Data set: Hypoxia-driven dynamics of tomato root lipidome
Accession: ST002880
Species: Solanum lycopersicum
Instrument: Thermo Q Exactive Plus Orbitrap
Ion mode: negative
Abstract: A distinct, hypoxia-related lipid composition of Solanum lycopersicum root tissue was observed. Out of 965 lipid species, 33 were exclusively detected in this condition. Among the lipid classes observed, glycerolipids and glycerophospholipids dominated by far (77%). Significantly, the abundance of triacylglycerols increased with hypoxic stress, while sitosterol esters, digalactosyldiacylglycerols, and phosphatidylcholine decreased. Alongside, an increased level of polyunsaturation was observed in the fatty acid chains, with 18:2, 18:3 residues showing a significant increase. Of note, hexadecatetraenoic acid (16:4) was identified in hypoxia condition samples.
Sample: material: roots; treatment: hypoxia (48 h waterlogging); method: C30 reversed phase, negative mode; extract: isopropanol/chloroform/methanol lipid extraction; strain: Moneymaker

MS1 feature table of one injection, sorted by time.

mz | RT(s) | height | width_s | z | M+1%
212.849 | 1020 | 6.4e4 | 29 | - | -
135.894 | 1021 | 1.0e5 | 14 | - | -
146.922 | 1021 | 9.8e4 | 25 | - | -
861.651 | 1022 | 3.5e5 | 18 | - | -
715.511 | 1024 | 8.0e4 | 9 | - | -
862.653 | 1024 | 1.1e5 | 19 | 1 | 24
112.980 | 1024 | 1.7e5 | 6 | - | -
127.039 | 1024 | 6.1e4 | 17 | - | -
113.023 | 1025 | 2.0e5 | 13 | - | -
158.990 | 1025 | 8.4e4 | 8 | - | -
714.507 | 1026 | 1.7e5 | 9 | - | -
134.894 | 1027 | 3.5e5 | 2 | - | -
158.990 | 1027 | 1.1e5 | 2 | - | -
158.990 | 1029 | 1.2e5 | 32 | - | -
840.576 | 1031 | 4.1e5 | 12 | 1 | 50
113.925 | 1031 | 3.9e5 | 3 | - | -
133.922 | 1031 | 3.2e5 | 10 | - | -
870.623 | 1031 | 8.4e4 | 11 | 1 | 62
112.980 | 1034 | 1.7e5 | 10 | - | -
112.945 | 1034 | 1.5e5 | 3 | - | -
160.934 | 1034 | 8.2e4 | 16 | - | -
958.691 | 1034 | 7.2e4 | 9 | - | -
115.924 | 1034 | 5.8e4 | 14 | - | -
113.925 | 1035 | 3.9e5 | 7 | - | -
160.892 | 1035 | 7.5e4 | 25 | - | -
127.039 | 1035 | 5.8e4 | 5 | - | -
189.920 | 1036 | 4.3e5 | 25 | - | -
133.922 | 1036 | 3.4e5 | 6 | - | -
130.928 | 1036 | 1.5e5 | 19 | - | -
142.928 | 1037 | 3.7e5 | 99 | - | -
220.877 | 1037 | 2.5e5 | 292 | - | -
114.933 | 1037 | 2.4e5 | 43 | - | -
200.858 | 1037 | 2.4e5 | 13 | - | -
336.856 | 1037 | 1.3e5 | 14 | - | -
162.892 | 1037 | 1.0e5 | 22 | - | -
334.855 | 1037 | 9.1e4 | 14 | - | -
333.856 | 1037 | 9.0e4 | 14 | - | -
199.850 | 1037 | 8.7e4 | 13 | 1 | 23
257.909 | 1037 | 8.1e4 | 43 | - | -
159.893 | 1037 | 7.6e4 | 18 | - | -
330.857 | 1037 | 6.9e4 | 16 | - | -
214.909 | 1037 | 6.6e4 | 15 | - | -
335.856 | 1037 | 6.1e4 | 14 | - | -
115.960 | 1037 | 5.8e4 | 5 | - | -
338.858 | 1037 | 5.7e4 | 12 | - | -
117.918 | 1037 | 2.8e5 | 25 | - | -
461.400 | 1037 | 2.5e5 | 11 | - | -
112.980 | 1037 | 1.9e5 | 13 | - | -
303.899 | 1037 | 9.6e4 | 16 | - | -
115.915 | 1037 | 5.9e4 | 13 | - | -
115.879 | 1037 | 5.9e4 | 17 | - | -
158.968 | 1037 | 5.6e4 | 27 | - | -
575.393 | 1039 | 7.7e4 | 8 | 1 | 40
133.922 | 1040 | 2.6e5 | 9 | - | -
113.925 | 1041 | 3.3e5 | 10 | - | -
112.946 | 1041 | 1.8e5 | 11 | - | -
745.559 | 1041 | 1.0e5 | 10 | 1 | 31
462.404 | 1041 | 8.1e4 | 10 | - | -
744.556 | 1042 | 2.3e5 | 11 | - | -
129.018 | 1042 | 8.2e4 | 540 | - | -
842.588 | 1042 | 6.9e4 | 21 | 1 | 69
173.925 | 1042 | 6.6e4 | 23 | - | -
127.039 | 1042 | 5.6e4 | 8 | - | -
828.577 | 1042 | 2.5e5 | 11 | 1 | 52
112.980 | 1043 | 1.9e5 | 9 | - | -
515.447 | 1044 | 1.3e5 | 14 | - | -
782.571 | 1044 | 5.5e4 | 10 | 1 | 45
113.023 | 1044 | 2.0e5 | 3 | - | -
859.627 | 1045 | 3.5e5 | 12 | - | -
516.450 | 1046 | 5.6e4 | 9 | - | -
860.630 | 1046 | 1.1e5 | 13 | - | -
112.946 | 1047 | 1.6e5 | 12 | - | -
248.960 | 1049 | 3.0e5 | 18 | 1 | 5
127.039 | 1049 | 5.7e4 | 6 | - | -
113.925 | 1051 | 2.6e5 | 3 | - | -
342.855 | 1051 | 8.0e4 | 32 | - | -
146.922 | 1051 | 1.0e5 | 46 | - | -
197.962 | 1051 | 7.6e4 | 68 | - | -
871.631 | 1051 | 6.6e4 | 9 | 1 | 63
844.652 | 1053 | 1.6e5 | 8 | 1 | 47
113.023 | 1054 | 1.9e5 | 5 | - | -
112.980 | 1054 | 1.8e5 | 15 | - | -
274.896 | 1054 | 6.5e4 | 26 | - | -
846.623 | 1054 | 9.1e4 | 11 | 1 | 55
134.894 | 1055 | 2.8e5 | 3 | - | -
134.921 | 1056 | 9.5e4 | 18 | - | -
113.925 | 1057 | 3.8e5 | 16 | - | -
117.918 | 1057 | 2.3e5 | 36 | - | -
609.558 | 1057 | 7.6e4 | 10 | 1 | 53
160.892 | 1057 | 5.5e4 | 25 | - | -
160.934 | 1058 | 7.5e4 | 10 | - | -
112.945 | 1058 | 1.4e5 | 8 | - | -
113.023 | 1059 | 2.0e5 | 8 | - | -
765.529 | 1059 | 1.5e5 | 7 | 1 | 48
115.960 | 1059 | 5.7e4 | 12 | - | -
134.894 | 1060 | 4.1e5 | 3 | - | -
874.663 | 1060 | 2.3e5 | 16 | - | -
114.988 | 1060 | 1.2e5 | 211 | - | -
227.982 | 1060 | 7.5e4 | 17 | - | -
112.980 | 1061 | 1.8e5 | 13 | - | -
